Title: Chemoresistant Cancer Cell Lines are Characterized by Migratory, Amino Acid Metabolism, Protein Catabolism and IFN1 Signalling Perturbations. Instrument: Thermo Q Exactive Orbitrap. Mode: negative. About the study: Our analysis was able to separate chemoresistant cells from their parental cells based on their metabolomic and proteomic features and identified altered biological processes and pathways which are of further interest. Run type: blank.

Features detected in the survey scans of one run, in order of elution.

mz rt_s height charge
255.8746 1130 1.4e5 -
588.7058 1131 1.8e5 -
150.9468 1131 1.7e5 -
296.8391 1131 1.6e5 -
123.8977 1131 1.3e5 -
116.9677 1132 3.3e5 -
310.8376 1132 1.4e5 -
205.8519 1133 3.4e5 -
203.8537 1133 3.2e5 -
287.9028 1133 2.0e5 -
298.8792 1133 1.7e5 -
478.7628 1133 1.6e5 -
163.9506 1133 1.5e5 -
125.8926 1133 1.3e5 -
123.8979 1133 1.7e5 -
118.9532 1133 1.3e5 -
160.9380 1134 2.9e5 -
95.9814 1134 1.8e5 -
116.8940 1135 1.6e5 -
361.8649 1135 1.3e5 -
401.8187 1136 1.7e5 -
234.8474 1137 1.4e5 -
138.9912 1137 1.2e5 -
139.9508 1137 1.1e5 -
123.8978 1137 1.1e5 -
219.1750 1139 2.5e5 -
154.9218 1139 1.7e5 -
140.9734 1139 1.1e5 -
116.9451 1140 3.1e5 -
160.9269 1140 3.0e5 -
160.9750 1140 2.5e5 -
116.9746 1140 2.4e5 -
204.8380 1141 5.0e5 -
160.9673 1141 2.0e5 -
267.7475 1141 1.3e5 -
336.7941 1142 1.6e5 -
305.7281 1143 2.7e5 -
223.8096 1143 1.6e5 -
518.7509 1143 1.2e5 -
876.5509 1143 1.2e5 -
301.7666 1143 1.9e5 -
221.7889 1143 1.7e5 -
750.5558 1143 1.6e5 -
134.8802 1143 1.3e5 -
155.9187 1143 1.1e5 -
384.8414 1143 1.0e5 -
372.2219 1144 1.2e5 -
455.7513 1145 2.3e5 -
737.6418 1145 2.0e5 -
900.5961 1145 1.3e5 -
399.6652 1146 1.9e5 -
266.0101 1146 1.7e5 -
342.8244 1146 1.3e5 -
687.6616 1146 1.3e5 -
123.8973 1146 1.2e5 -
470.6318 1146 1.2e5 -
278.8278 1146 9.5e4 -
416.7646 1147 1.6e5 -
235.1698 1147 1.2e5 -
499.7764 1147 1.1e5 -
123.8978 1148 1.3e5 -
163.9506 1148 1.2e5 -
386.6973 1148 1.1e5 -
222.8033 1148 9.9e4 -
739.4964 1149 6.5e5 -
95.9825 1149 1.4e5 -
221.8902 1149 9.4e4 -
95.9887 1150 1.6e5 -
185.1054 1150 1.3e5 -
205.8117 1151 3.1e5 -
203.8141 1151 2.5e5 -
160.9292 1151 2.3e5 -
134.8756 1151 2.0e5 -
205.8675 1152 2.4e5 -
203.8664 1152 2.0e5 -
318.7911 1152 1.4e5 -
305.7626 1153 2.2e5 -
116.9522 1153 2.2e5 -
116.9681 1153 2.6e5 -
96.9772 1153 1.2e5 -
116.9759 1153 1.1e5 -
556.7067 1154 1.3e5 -
116.9721 1155 1.7e5 -
156.9192 1155 1.2e5 -
132.8521 1155 1.2e5 -
498.7400 1155 1.1e5 -
371.2180 1156 7.4e5 -
389.6913 1156 2.4e5 -
177.0918 1156 1.4e5 -
289.9008 1157 1.7e5 -
116.9733 1157 1.6e5 -
260.9197 1157 1.4e5 -
392.6627 1157 1.1e5 -
342.8246 1157 9.9e4 -
160.9721 1158 1.8e5 -
247.7836 1158 1.3e5 -
737.6419 1158 1.2e5 -
267.7473 1158 1.2e5 -
235.1700 1158 1.1e5 -
184.9290 1158 1.1e5 -
